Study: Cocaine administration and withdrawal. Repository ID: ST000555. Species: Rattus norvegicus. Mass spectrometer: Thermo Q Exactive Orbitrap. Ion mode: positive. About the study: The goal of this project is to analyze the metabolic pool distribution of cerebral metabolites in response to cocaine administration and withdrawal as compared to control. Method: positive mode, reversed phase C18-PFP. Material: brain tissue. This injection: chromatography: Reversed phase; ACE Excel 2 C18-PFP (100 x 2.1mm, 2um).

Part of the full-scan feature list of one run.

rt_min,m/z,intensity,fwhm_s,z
3.09,649.6,4.5e4,4,-
3.09,928.0,4.3e4,6,-
3.09,638.0,4.1e4,1,-
3.09,620.9,1.6e5,2,1
3.09,536.7,9.6e4,3,1
3.09,775.1,9.6e4,3,-
3.09,931.0,9.0e4,3,-
3.09,780.7,6.4e4,5,-
3.09,858.2,6.2e4,2,-
3.09,586.0,5.8e4,4,-
3.09,766.9,5.1e4,5,-
3.09,790.3,4.7e4,3,-
3.09,626.3,4.6e4,4,-
3.09,639.0,4.4e4,2,-
3.09,575.5,4.2e4,2,-
3.09,739.3,3.9e4,7,-
3.10,609.3,1.6e5,2,1
3.10,650.9,1.4e5,2,1
3.10,585.4,6.1e4,4,-
3.10,804.2,5.2e4,2,-
3.10,877.5,5.0e4,4,-
3.10,645.7,4.6e4,4,-
3.10,783.3,4.5e4,3,-
3.11,814.8,8.1e4,4,-
3.11,746.7,5.0e4,5,-
3.11,698.6,4.7e4,3,1
3.11,694.3,4.4e4,4,-
3.11,802.5,4.3e4,4,-
3.11,837.0,4.2e4,14,-
3.11,818.3,4.2e4,8,1
3.11,697.1,4.1e4,12,-
3.11,865.5,4.0e4,4,-
3.11,879.2,9.0e4,2,1
3.11,828.0,7.3e4,4,-
3.11,680.2,7.0e4,3,-
3.11,829.4,6.6e4,4,-
3.11,755.2,5.7e4,4,-
3.11,976.1,5.4e4,3,1
3.11,156.1,4.4e4,2,-
3.11,693.8,4.3e4,5,-
3.11,956.4,4.0e4,2,-
3.12,239.1,1.6e5,2,-
3.12,814.3,1.3e5,4,1
3.12,533.0,1.1e5,2,1
3.12,867.5,1.0e5,3,-
3.12,138.3,9.6e4,2,-
3.12,454.9,8.7e4,2,1
3.12,171.0,8.3e4,3,-
3.12,380.2,7.0e4,4,-
3.12,378.1,6.2e4,3,-
3.12,482.8,6.2e4,2,-
3.12,760.8,6.2e4,3,-
3.12,745.8,6.2e4,4,-
3.12,959.9,6.0e4,3,-
3.12,823.5,5.2e4,3,1
3.12,762.9,5.0e4,2,-
3.12,783.0,4.7e4,3,-
3.13,861.4,8.2e4,2,-
3.13,778.9,6.1e4,6,-
3.13,791.0,6.0e4,2,-
3.13,720.4,5.9e4,5,-
3.13,679.3,5.5e4,4,-
3.13,799.1,4.9e4,2,-
3.13,851.5,4.5e4,2,-
3.13,961.5,4.3e4,7,-
3.13,973.5,4.2e4,5,-
3.13,182.1,8.8e4,3,-
3.13,567.6,7.6e4,2,-
3.13,226.2,5.1e4,2,-
3.13,304.2,4.3e4,2,-
3.13,855.0,4.3e4,3,-
3.13,506.3,4.1e4,4,-
3.13,213.1,4.1e4,4,-
3.13,914.8,3.9e4,3,-
3.14,569.0,1.5e5,3,-
3.14,564.4,1.0e5,3,-
3.14,636.6,1.0e5,3,-
3.14,606.5,7.5e4,3,-
3.14,565.1,6.2e4,3,-
3.14,188.1,5.5e4,3,-
3.14,757.2,5.1e4,4,-
3.15,757.8,1.3e5,3,-
3.15,836.1,6.8e4,3,-
3.15,822.0,6.5e4,2,-
3.15,852.6,5.9e4,4,-
3.15,782.0,5.5e4,6,-
3.15,548.5,4.8e4,2,-
3.15,584.5,4.2e4,6,-
3.15,752.1,7.6e4,6,1
3.15,895.2,6.3e4,4,-
3.15,294.1,6.1e4,2,-
3.15,277.1,5.5e4,2,-
3.15,783.4,5.2e4,2,-
3.15,568.1,5.0e4,2,-
3.15,119.1,4.9e4,38,-
3.15,955.1,4.5e4,9,-
3.15,847.5,4.2e4,4,-
3.16,614.7,1.2e5,2,1
3.16,894.8,1.2e5,3,-
3.16,249.3,6.7e4,5,-
3.16,837.5,5.2e4,6,-
3.16,594.3,4.1e4,3,-
3.16,707.9,4.1e4,2,-
3.16,740.3,3.9e4,3,-
3.16,858.6,3.9e4,3,-
3.17,841.3,6.6e4,9,1
3.17,748.3,6.3e4,2,1
3.17,694.7,5.9e4,2,-
3.17,754.7,5.7e4,4,-
3.17,778.6,5.4e4,2,-
3.17,861.8,4.7e4,3,-
3.17,808.7,4.3e4,5,-
3.17,848.7,4.1e4,5,-
3.17,736.6,1.6e5,3,1
3.17,195.1,8.6e4,28,-
3.17,689.7,6.0e4,2,1
3.17,748.8,5.4e4,6,-
3.17,789.4,5.3e4,3,-
3.17,719.6,4.9e4,3,-
3.17,670.3,4.9e4,5,-
3.17,804.1,4.8e4,7,-
3.17,725.1,4.2e4,4,-
3.17,618.3,4.0e4,6,-
3.18,96.0,1.3e5,4,-
3.18,981.4,9.0e4,2,1
3.18,769.7,8.5e4,3,-
3.18,769.2,7.3e4,3,-
3.18,834.7,6.1e4,3,-
3.18,688.5,5.7e4,6,-
3.18,359.3,5.2e4,2,1
3.18,525.4,5.0e4,3,-
3.18,665.9,4.7e4,4,-
3.18,909.9,4.0e4,5,1
3.19,319.3,1.1e5,2,1
3.19,263.3,7.2e4,3,1
3.19,734.7,5.8e4,2,-
3.19,732.5,5.2e4,4,-
3.19,913.0,4.8e4,4,-
3.19,792.4,4.0e4,3,-
3.19,981.8,4.0e4,5,-
3.20,878.9,7.2e4,3,-
3.20,733.5,6.0e4,3,-
3.20,232.1,5.5e4,3,-
3.20,746.4,4.3e4,3,-
3.20,835.2,6.8e4,7,-
3.21,863.1,1.5e5,1,-
3.21,583.3,1.3e5,2,-
3.21,721.7,1.2e5,3,1
3.21,902.0,1.1e5,3,1
3.21,621.3,7.4e4,4,-
3.21,601.8,6.6e4,2,-
3.21,859.7,5.8e4,4,-
3.21,279.2,5.4e4,7,-
3.21,874.5,5.2e4,5,-
3.21,896.8,4.1e4,9,-
3.21,626.3,4.0e4,3,-
3.22,881.7,1.5e5,3,-
3.22,647.7,9.4e4,3,1
3.22,815.7,7.3e4,4,-
3.22,785.4,6.7e4,4,1
3.22,968.7,5.4e4,5,-
3.22,835.8,4.9e4,6,-
3.22,95.5,4.6e4,7,-
3.22,770.7,1.0e5,4,-
3.22,922.5,9.1e4,3,-
3.22,885.7,7.4e4,5,-
3.22,625.8,6.7e4,2,-
3.22,643.2,6.2e4,4,1
3.22,975.7,5.9e4,4,-
3.22,612.5,5.8e4,4,-
3.22,816.4,5.0e4,5,-
3.22,897.8,4.9e4,11,-
3.22,617.3,4.6e4,4,-
3.22,971.9,4.5e4,7,1
3.22,824.0,4.5e4,5,-
3.22,616.6,4.3e4,3,-
3.22,709.9,4.3e4,7,-
3.22,496.2,4.1e4,3,-
3.22,890.5,4.0e4,12,-
3.23,692.2,1.6e5,1,-
3.23,698.0,9.6e4,3,1
3.23,696.1,8.6e4,2,-
3.23,719.0,7.3e4,3,1
3.23,617.0,6.2e4,5,-
3.23,939.4,4.9e4,4,-
3.23,887.8,4.4e4,4,-
3.23,830.0,4.2e4,5,-
3.24,812.0,1.4e5,3,1
3.24,862.8,9.9e4,3,-
3.24,850.8,8.4e4,4,-
3.24,646.4,5.5e4,3,-
3.24,791.5,5.0e4,8,-
3.24,898.5,4.9e4,4,-
3.24,758.7,4.3e4,6,-
3.25,749.6,1.1e5,3,1
3.25,705.7,1.0e5,3,-
3.25,886.0,8.7e4,3,1
3.25,850.4,5.9e4,3,-
3.25,747.4,5.9e4,2,-
3.25,315.3,5.4e4,2,-
